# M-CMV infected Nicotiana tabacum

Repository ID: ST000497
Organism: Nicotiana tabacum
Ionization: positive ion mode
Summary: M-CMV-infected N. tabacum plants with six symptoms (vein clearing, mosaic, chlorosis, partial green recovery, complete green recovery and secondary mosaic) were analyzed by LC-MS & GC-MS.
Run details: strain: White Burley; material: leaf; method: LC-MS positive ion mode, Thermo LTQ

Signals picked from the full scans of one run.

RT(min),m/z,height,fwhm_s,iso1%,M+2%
2.64,426.1,1.3e4,2,-,-
2.64,421.3,1.3e4,2,-,-
2.64,468.9,1.1e4,2,-,-
2.64,436.0,1.1e4,3,-,-
2.64,462.2,9.7e3,3,-,-
2.64,382.3,9.7e3,5,-,-
2.64,190.2,4.8e4,2,-,-
2.64,254.1,3.9e4,2,-,-
2.64,336.1,1.9e4,1,-,-
2.64,299.2,1.6e4,2,-,-
2.64,425.6,1.6e4,4,-,-
2.64,440.3,1.4e4,3,-,-
2.64,689.2,1.3e4,2,-,-
2.64,438.2,1.2e4,1,-,-
2.64,437.1,9.8e3,1,-,-
2.65,329.2,5.5e4,2,-,-
2.65,353.1,4.9e4,2,39,-
2.65,324.2,4.5e4,2,-,-
2.65,374.2,3.8e4,2,-,-
2.65,406.2,2.6e4,3,-,-
2.65,377.1,1.9e4,2,29,-
2.65,270.5,1.6e4,11,-,-
2.65,435.2,1.4e4,3,-,-
2.66,596.7,3.5e4,2,23,-
2.66,376.2,3.2e4,2,-,-
2.66,434.2,2.8e4,3,-,-
2.66,352.2,1.9e4,4,-,-
2.66,381.3,1.7e4,2,-,-
2.66,454.1,1.7e4,2,-,-
2.66,501.3,1.4e4,2,-,-
2.66,594.2,1.3e4,2,-,-
2.66,373.2,1.1e4,3,-,-
2.66,609.3,4.1e4,2,27,-
2.66,110.0,4.0e4,2,-,-
2.66,413.2,3.9e4,2,18,-
2.66,591.1,3.7e4,2,41,29
2.66,628.3,3.5e4,2,36,-
2.66,622.3,3.5e4,2,-,-
2.66,363.3,2.6e4,9,-,-
2.66,575.2,2.6e4,2,27,-
2.66,422.2,2.6e4,3,-,-
2.66,245.2,2.3e4,3,-,-
2.66,385.2,2.2e4,3,-,-
2.66,611.2,2.1e4,3,32,-
2.66,389.3,1.7e4,4,-,-
2.66,598.2,1.5e4,2,-,-
2.66,498.3,1.4e4,2,-,-
2.66,514.4,1.3e4,2,-,-
2.66,604.2,1.2e4,2,-,-
2.66,456.3,1.2e4,3,-,-
2.66,459.2,1.1e4,3,-,-
2.66,599.0,1.0e4,2,49,-
2.66,484.7,1.0e4,4,-,-
2.66,577.3,9.8e3,3,-,-
2.66,519.3,9.5e3,2,-,-
2.67,834.3,1.6e4,2,64,-
2.67,457.3,1.2e4,4,-,-
2.67,497.2,1.2e4,2,-,-
2.68,367.3,4.4e4,2,-,-
2.68,499.1,4.2e4,2,19,-
2.68,302.1,2.8e4,3,-,-
2.68,216.3,2.4e4,4,-,-
2.68,318.2,2.3e4,3,-,-
2.68,316.0,2.2e4,3,36,-
2.68,458.2,2.1e4,3,-,-
2.68,423.2,1.6e4,3,-,-
2.68,268.2,1.3e4,3,-,-
2.68,425.2,1.2e4,5,-,-
2.68,526.6,9.5e3,4,-,-
2.68,183.3,3.5e4,2,-,-
2.68,725.3,1.1e4,9,-,-
2.69,357.4,4.7e4,2,-,-
2.69,150.1,4.3e4,9,-,-
2.69,212.1,2.2e4,3,-,-
2.69,339.3,1.2e4,3,-,-
2.69,346.4,1.1e4,3,-,-
2.70,174.1,2.9e4,3,-,-
2.70,407.3,1.7e4,3,-,-
2.70,334.5,1.4e4,3,-,-
2.71,195.2,3.2e4,5,-,-
2.71,80.2,1.2e4,3,-,-
2.71,295.2,1.1e4,4,-,-
2.71,448.1,1.1e4,6,-,-
2.72,105.9,4.7e4,29,-,-
2.72,838.6,1.9e4,2,55,-
2.72,429.3,1.8e4,2,30,-
2.72,158.1,1.8e4,4,-,-
2.72,122.1,1.5e4,6,-,-
2.72,240.2,1.0e4,4,-,-
2.72,193.2,1.0e4,3,-,-
2.73,465.3,3.2e4,2,18,-
2.73,301.2,2.2e4,5,-,-
2.73,114.0,2.0e4,6,-,-
2.73,460.2,1.7e4,2,-,-
2.73,194.1,1.5e4,4,-,-
2.73,578.5,1.4e4,4,-,-
2.74,377.3,3.5e4,3,-,-
2.74,321.0,2.7e4,4,-,-
2.74,640.7,2.3e4,5,-,-
2.74,378.4,2.0e4,2,-,-
2.74,138.1,1.4e4,3,-,-
2.74,155.1,1.2e4,7,-,-
2.74,176.1,1.1e4,6,-,-
2.74,427.4,2.8e4,3,-,-
2.74,210.0,2.1e4,5,-,-
2.74,716.2,2.0e4,2,42,16
2.74,721.4,1.5e4,3,33,-
2.74,641.3,1.1e4,3,-,-
2.76,468.3,2.8e4,2,48,-
2.76,190.1,2.0e4,6,-,-
2.76,490.3,1.8e4,2,-,-
2.76,328.3,1.2e4,8,-,-
2.76,476.2,1.1e4,2,-,-
2.76,677.3,1.1e4,2,-,-
2.76,384.0,1.1e4,4,-,-
2.76,505.2,9.5e3,2,-,-
2.76,675.7,9.5e3,1,-,-
2.76,231.8,5.0e4,2,-,-
2.76,283.1,2.4e4,2,-,-
2.76,303.5,2.4e4,4,-,-
2.76,498.1,2.4e4,2,-,-
2.76,488.1,2.1e4,2,-,-
2.76,654.3,2.0e4,2,-,-
2.76,506.4,1.9e4,2,-,-
2.76,589.8,1.5e4,2,36,-
2.76,855.7,1.5e4,3,-,-
2.76,655.2,1.4e4,3,-,-
2.76,656.1,1.4e4,2,-,-
2.76,485.6,1.3e4,3,-,-
2.76,311.3,1.2e4,2,-,-
2.76,365.3,1.2e4,4,-,-
2.76,638.4,1.2e4,4,-,-
2.76,540.3,1.1e4,3,-,-
2.76,501.1,1.1e4,3,-,-
2.76,415.2,1.1e4,4,-,-
2.76,547.5,1.0e4,4,-,-
2.76,662.4,9.7e3,3,-,-
2.76,327.3,9.7e3,4,-,-
2.77,224.1,5.1e4,2,-,-
2.77,274.7,4.5e4,2,28,-
2.77,508.2,4.1e4,2,-,-
2.77,479.9,4.1e4,2,-,-
2.77,284.0,3.2e4,2,-,-
2.77,154.2,2.8e4,2,-,-
2.77,738.0,2.5e4,2,30,-
2.77,651.2,1.9e4,2,59,-
2.77,286.3,1.8e4,8,-,-
2.77,156.2,1.7e4,3,-,-
2.77,567.9,1.7e4,2,-,-
2.77,416.0,1.7e4,2,-,-
2.77,583.4,1.6e4,3,-,-
2.77,489.3,1.5e4,2,-,-
2.77,230.2,1.5e4,2,-,-
2.77,644.0,1.5e4,4,-,-
2.77,233.3,1.4e4,6,-,-
2.77,504.0,1.3e4,3,-,-
2.77,822.8,1.2e4,1,-,-
2.77,666.3,1.1e4,3,-,-
2.78,561.4,5.2e4,2,39,-
2.78,340.4,2.0e4,2,-,-
2.78,486.2,1.7e4,3,-,-
2.78,385.1,1.6e4,2,-,-
2.78,361.4,1.5e4,3,-,-
2.78,339.3,1.5e4,2,-,-
2.78,439.4,1.2e4,3,-,-
2.78,657.2,1.2e4,3,-,-
2.78,500.2,1.1e4,3,-,-
2.78,584.5,1.1e4,2,-,-
2.78,419.4,1.1e4,2,-,-
2.78,591.5,9.9e3,3,-,-
2.78,510.3,9.8e3,4,-,-
2.78,589.2,9.6e3,3,-,-
2.78,160.2,2.0e4,5,-,-
2.78,350.2,1.4e4,4,-,-
2.78,351.1,1.4e4,4,-,-
2.78,329.3,1.4e4,5,-,-
2.78,538.3,1.1e4,3,-,-
2.79,431.4,3.3e4,2,25,23
2.79,236.1,1.5e4,10,-,-
2.79,492.4,1.1e4,5,-,-
2.80,287.1,3.0e4,3,-,-
2.80,440.3,2.1e4,3,-,-
2.80,282.2,2.1e4,2,-,-
2.80,194.1,1.6e4,11,-,-
2.80,617.2,9.6e3,5,40,-
2.81,309.4,1.9e4,3,-,-
2.81,374.2,1.6e4,3,-,-
2.81,496.4,1.5e4,1,-,-
2.81,569.7,1.2e4,3,-,-
2.81,497.5,1.0e4,2,-,-
2.81,424.1,5.8e4,2,28,-
2.81,186.1,4.8e4,11,-,-
2.81,429.3,3.6e4,3,-,-
2.81,358.4,3.2e4,2,-,-
2.81,245.2,2.5e4,2,-,-
2.81,291.1,1.4e4,4,-,-
2.81,321.4,1.4e4,4,-,-
2.82,353.2,2.7e4,2,38,-
2.82,174.1,2.0e4,4,-,-
2.82,193.3,1.1e4,3,-,-
